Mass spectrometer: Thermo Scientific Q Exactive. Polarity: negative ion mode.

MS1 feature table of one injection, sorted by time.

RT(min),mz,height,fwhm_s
2.72,237.149,1.3e5,6
2.72,99.926,6.8e4,4
2.72,163.896,5.9e4,3
2.72,419.054,5.1e4,5
2.73,597.367,2.3e5,6
2.73,722.598,2.1e5,3
2.73,130.944,2.0e5,14
2.73,250.002,1.2e5,9
2.73,165.894,6.4e4,6
2.73,819.582,5.5e4,4
2.73,372.275,3.1e5,8
2.73,269.248,2.8e5,9
2.73,389.201,2.3e5,4
2.73,367.253,2.0e5,5
2.73,87.045,1.9e5,50
2.73,410.198,1.6e5,7
2.73,242.063,1.6e5,7
2.73,227.022,1.6e5,6
2.73,379.262,1.3e5,4
2.73,791.551,1.3e5,3
2.73,253.144,1.2e5,4
2.73,271.227,1.2e5,4
2.73,78.941,6.3e4,7
2.73,78.896,5.1e4,10
2.73,77.453,5.1e4,8
2.74,253.075,2.4e5,7
2.74,454.170,1.7e5,5
2.74,91.020,1.5e5,6
2.74,393.027,1.2e5,6
2.74,300.029,1.1e5,8
2.74,172.142,4.1e4,3
2.75,116.928,4.1e5,7
2.75,418.601,4.0e5,10
2.75,479.126,3.5e5,7
2.75,267.090,2.9e5,19
2.75,100.737,2.1e5,7
2.75,397.280,1.7e5,4
2.75,393.030,1.0e5,7
2.75,112.015,6.6e4,6
2.75,214.108,6.3e4,3
2.75,77.934,5.7e4,7
2.75,100.869,4.6e4,6
2.75,94.083,3.8e4,7
2.76,373.260,3.1e5,8
2.76,376.271,2.5e5,7
2.76,429.194,2.4e5,6
2.76,407.256,2.2e5,6
2.76,515.431,2.1e5,3
2.76,539.251,2.0e5,3
2.76,240.177,1.8e5,7
2.76,164.035,1.8e5,7
2.76,496.238,1.3e5,5
2.76,75.145,1.3e5,6
2.76,97.450,1.0e5,8
2.76,365.468,6.4e4,6
2.76,100.933,5.8e4,11
2.77,115.920,3.6e5,14
2.77,395.284,2.9e5,2
2.77,569.336,2.6e5,8
2.77,297.243,2.6e5,7
2.77,375.025,2.4e5,8
2.77,414.199,1.7e5,8
2.77,300.080,1.5e5,7
2.77,127.003,1.1e5,4
2.77,373.278,9.6e4,4
2.77,315.082,7.9e4,3
2.77,156.103,5.6e4,3
2.78,363.266,1.8e5,5
2.78,119.947,1.1e5,3
2.78,763.520,5.9e4,4
2.78,299.050,4.2e4,5
2.79,449.173,4.1e5,6
2.79,99.006,2.0e5,2
2.79,333.091,1.5e5,3
2.79,74.990,1.1e5,2
2.79,122.975,1.1e5,7
2.79,337.215,3.9e4,4
2.80,511.219,2.6e5,7
2.80,371.280,2.3e5,5
2.80,743.473,1.5e5,5
2.80,224.056,8.2e4,6
2.80,111.020,8.2e4,3
2.80,317.054,8.1e4,5
2.80,316.057,7.4e4,5
2.81,279.123,3.3e5,6
2.81,333.228,2.3e5,6
2.81,451.170,2.0e5,5
2.81,163.076,1.6e5,5
2.81,434.275,1.2e5,5
2.81,166.014,9.0e4,22
2.81,377.281,8.9e4,8
2.81,493.123,8.3e4,5
2.81,457.186,8.1e4,6
2.81,243.060,7.8e4,9
2.81,269.088,7.6e4,4
2.82,315.058,4.0e5,7
2.82,470.242,2.0e5,7
2.82,461.348,2.0e5,6
2.82,450.176,1.7e5,6
2.82,199.134,1.5e5,5
2.82,443.223,1.3e5,6
2.82,771.505,1.3e5,7
2.82,96.009,1.2e5,6
2.82,248.973,8.9e4,20
2.82,476.192,8.5e4,4
2.82,241.217,8.2e4,6
2.82,180.030,8.0e4,5
2.82,435.045,7.3e4,2
2.82,135.012,5.6e4,4
2.83,118.030,1.8e5,8
2.83,96.977,1.5e5,17
2.83,403.269,1.4e5,6
2.83,132.045,1.2e5,8
2.83,206.009,1.2e5,5
2.83,373.295,1.2e5,5
2.83,228.204,1.1e5,5
2.83,132.868,1.0e5,6
2.83,433.011,9.6e4,7
2.83,744.476,9.1e4,3
2.83,146.908,8.1e4,6
2.83,145.040,8.0e4,2
2.83,125.900,7.7e4,3
2.83,203.082,7.6e4,5
2.83,232.979,6.8e4,18
2.83,169.833,5.9e4,5
2.83,385.045,5.8e4,5
2.83,268.130,5.6e4,10
2.83,192.030,5.1e4,2
2.84,208.934,4.1e5,9
2.84,210.931,1.7e5,9
2.84,221.104,1.1e5,15
2.84,250.981,7.3e4,11
2.84,293.176,5.0e4,7
2.84,145.087,5.0e4,5
2.84,269.212,4.7e4,5
2.85,445.199,3.8e5,5
2.85,255.104,1.7e5,2
2.85,165.055,1.4e5,8
2.85,421.154,1.1e5,4
2.85,149.060,9.7e4,4
2.85,409.272,8.9e4,5
2.85,213.149,8.1e4,4
2.85,138.056,6.7e4,16
2.85,467.102,6.3e4,4
2.85,299.259,6.2e4,5
2.85,132.082,5.8e4,5
2.85,242.176,5.6e4,6
2.85,286.912,5.6e4,7
2.85,134.865,5.4e4,5
2.85,133.066,5.2e4,7
2.85,167.836,4.4e4,5
2.85,449.257,4.2e4,6
2.85,168.066,4.2e4,6
2.86,182.046,3.3e5,20
2.86,301.005,1.6e5,5
2.86,448.173,1.6e5,5
2.86,385.178,1.1e5,5
2.86,209.067,8.3e4,4
2.86,178.051,6.8e4,7
2.86,163.015,6.6e4,9
2.86,119.976,5.9e4,18
2.86,99.926,5.9e4,7
2.86,160.040,5.2e4,5
2.86,229.009,4.3e4,28
2.86,127.076,4.2e4,11
2.87,167.037,3.7e5,2
2.87,445.186,2.0e5,6
2.87,151.040,1.2e5,17
2.87,196.025,8.5e4,6
2.87,355.168,6.5e4,3
2.87,114.019,6.3e4,5
2.87,119.025,6.0e4,9
2.87,252.978,4.2e4,8
2.87,246.981,3.7e4,8
2.88,255.171,6.9e4,4
2.88,118.918,5.2e4,7
2.88,512.289,5.1e4,6
2.89,169.098,3.1e5,5
2.89,142.087,2.7e5,5
2.89,391.289,6.8e4,4
2.89,213.015,5.1e4,6
2.89,318.167,4.1e4,4
2.90,218.046,1.8e5,6
2.90,130.066,1.3e5,5
2.90,177.996,4.8e4,12
2.91,190.051,4.2e5,5
2.91,150.009,9.5e4,6
2.91,136.015,9.4e4,11
2.91,107.050,6.6e4,12
2.91,185.082,3.8e4,4
2.91,157.040,5.7e4,6
2.92,154.014,3.5e5,15
2.92,336.898,9.8e4,17
2.92,494.333,3.9e4,5
2.93,491.358,3.3e5,5
2.93,136.026,1.1e5,9
2.93,195.033,4.9e4,6
2.93,121.072,4.7e4,14
2.93,108.021,4.6e4,8
2.93,405.286,4.0e4,7
2.94,189.067,4.2e4,8
2.95,129.092,2.3e5,7
2.95,242.038,7.0e4,7
2.95,301.060,7.0e4,6
2.95,110.025,4.5e4,31
2.96,217.062,1.5e5,6
2.96,466.302,6.3e4,6
2.96,181.035,5.4e4,6
2.96,327.181,4.6e4,5
2.99,136.016,3.9e4,9
3.00,137.986,1.2e5,7
3.00,122.024,5.6e4,21
3.00,380.032,5.1e4,6
3.01,100.004,5.3e4,6
3.02,146.061,1.1e5,5
3.02,139.007,6.7e4,5
3.02,313.931,5.4e4,15
3.02,300.968,4.6e4,15
3.02,272.883,4.5e4,14
3.03,219.106,7.3e4,5
3.03,311.150,4.6e4,5
3.04,251.013,1.2e5,10
3.04,171.102,7.2e4,21
3.04,139.015,5.5e4,14
3.07,885.548,2.1e5,6
3.10,790.539,1.3e5,5
3.10,108.045,5.9e4,8
3.10,150.002,5.0e4,16
3.11,174.056,3.1e5,6
3.11,248.080,2.5e5,9
3.11,762.508,1.7e5,4
3.11,738.507,1.5e5,4
3.11,764.524,9.8e4,4
3.11,158.125,7.1e4,3
3.11,183.041,4.1e4,6
3.12,181.077,8.1e4,4
3.12,742.538,4.2e4,4
3.13,134.894,1.9e5,5
3.13,84.020,8.9e4,5
3.13,242.176,7.7e4,4
3.13,136.891,6.7e4,4
3.13,71.013,6.7e4,10
3.13,157.087,5.6e4,30
3.14,114.936,3.6e5,12
3.14,98.025,1.7e5,20
3.14,167.061,8.2e4,4
3.14,136.040,8.2e4,12
3.14,166.051,5.7e4,8
3.14,120.057,4.5e4,5
3.14,123.045,3.8e4,5
3.15,172.040,2.5e5,5
3.15,840.575,1.6e5,6
3.15,158.124,1.3e5,4
3.15,870.585,1.3e5,6
3.15,92.025,1.2e5,6
3.15,842.554,1.2e5,5
3.15,149.024,1.2e5,8
3.15,869.609,9.9e4,6
3.15,816.575,8.4e4,6
3.15,864.575,6.5e4,5
3.15,313.094,6.4e4,4
3.15,171.056,4.6e4,5
3.15,846.586,3.9e4,6
3.15,894.585,3.8e4,6
3.16,87.045,3.3e5,44
3.16,137.024,1.9e5,4
3.16,208.934,1.9e5,9
3.16,85.029,1.8e5,10
3.16,91.022,1.6e5,6
3.16,93.034,1.5e5,7
3.16,241.073,1.4e5,6
3.16,167.020,9.2e4,6
3.16,239.032,8.2e4,4
3.16,222.052,6.5e4,4
3.16,235.181,6.4e4,5
3.16,818.554,6.3e4,5
3.16,250.981,5.9e4,7
3.16,106.041,5.5e4,9
3.16,143.071,5.5e4,51
3.16,866.555,4.5e4,6
3.16,170.082,4.5e4,6
3.16,892.605,4.0e4,6
3.17,149.001,2.0e5,4
3.17,242.103,7.4e4,7
3.17,844.606,6.1e4,4
3.17,242.007,4.7e4,5
3.18,123.902,2.7e5,17
3.18,868.606,2.0e5,6
3.18,224.165,1.8e5,7
3.18,406.167,1.6e5,17
3.18,871.589,7.2e4,6
3.18,186.077,4.2e4,9
3.19,95.025,2.9e5,34
3.19,125.900,1.2e5,17
3.19,320.047,6.2e4,14
3.19,190.037,4.8e4,9
3.20,95.980,2.4e5,44
3.20,148.906,5.8e4,4
3.21,105.989,2.9e5,35
3.21,135.031,6.0e4,19
3.22,194.905,1.4e5,16
3.22,125.899,8.5e4,17
3.22,95.010,7.0e4,11
3.22,119.035,5.3e4,21
3.22,80.940,5.0e4,16
3.22,127.897,4.3e4,14
3.22,78.941,4.3e4,16
3.22,156.944,4.0e4,21
3.23,278.000,2.1e5,18
3.23,158.125,1.5e5,7
3.23,116.071,9.9e4,48
3.24,232.979,1.3e5,22
3.24,197.994,4.0e4,25
3.24,292.891,3.8e4,21
3.25,146.966,1.9e5,11
3.25,313.931,1.6e5,15
3.25,166.983,1.5e5,24
3.25,236.953,6.8e4,26
3.25,188.035,5.9e4,37
3.25,156.991,5.4e4,24
3.25,176.983,4.8e4,25
3.25,310.902,4.8e4,20
3.26,196.994,3.9e5,26
3.26,157.997,2.7e5,6
3.26,99.006,2.4e5,21
3.26,134.047,2.0e5,21
3.26,173.957,1.3e5,23
3.26,232.924,1.2e5,17
3.26,100.985,6.9e4,24
3.26,155.947,6.0e4,23
3.26,221.030,6.0e4,26
3.26,215.837,5.2e4,20
3.26,182.988,3.9e4,25
3.26,85.974,3.8e4,9
3.26,305.024,3.8e4,17
3.27,147.946,8.6e4,22
3.27,148.906,8.1e4,14
3.27,181.009,8.1e4,16
3.27,194.939,6.6e4,30
3.27,113.022,5.5e4,15
3.29,204.970,5.0e4,12
3.29,227.005,4.0e4,18
3.30,171.847,1.0e5,16
3.30,174.954,9.0e4,23
3.30,94.951,6.7e4,6
3.30,78.896,4.2e4,7
3.31,169.849,3.1e5,18
3.31,146.908,1.7e5,27
3.32,108.996,3.4e5,25
3.32,332.859,1.9e5,19
3.32,186.973,5.6e4,18
3.32,336.978,4.1e4,22
3.33,294.931,1.8e5,21
3.33,165.894,7.2e4,17
3.33,95.010,7.1e4,15
3.33,224.763,4.8e4,18
3.33,256.879,3.8e4,17
3.33,180.827,3.7e4,13
3.34,167.851,2.2e5,18
3.34,222.764,7.3e4,19
3.34,163.896,7.2e4,20
3.34,301.683,4.2e4,14
3.35,254.961,6.5e4,19
3.35,178.983,4.0e4,22
3.36,330.861,1.9e5,20
3.36,182.825,6.8e4,15
3.36,149.944,3.9e4,20
3.37,122.024,3.9e4,12
3.38,296.929,1.8e5,19
3.38,96.977,1.7e5,30
3.38,157.053,1.0e5,6
3.38,303.681,4.7e4,13
3.38,338.976,4.1e4,19
3.40,253.883,6.4e4,19
3.42,165.040,5.7e4,7
3.42,255.881,5.3e4,18
3.43,91.055,5.4e4,15
3.43,80.893,5.3e4,8
3.43,78.896,4.5e4,8
3.43,93.009,4.1e4,65
3.43,115.003,3.8e4,28
3.44,190.087,4.1e5,15
3.44,94.951,7.2e4,8
3.44,158.038,5.2e4,7
3.45,300.870,4.3e4,18
3.46,159.058,2.4e5,9
3.47,191.090,4.5e4,15
3.48,281.248,1.3e5,17
3.48,336.898,9.3e4,50
3.48,169.017,6.5e4,25
3.48,279.233,4.4e4,14
3.49,135.045,1.0e5,9
3.49,156.065,1.0e5,26
3.49,148.906,7.1e4,11
3.49,157.077,5.2e4,25
3.50,157.053,1.6e5,7
3.50,215.082,5.6e4,25
3.51,95.010,6.6e4,9
3.52,157.999,3.7e5,5
3.53,142.917,2.5e5,6
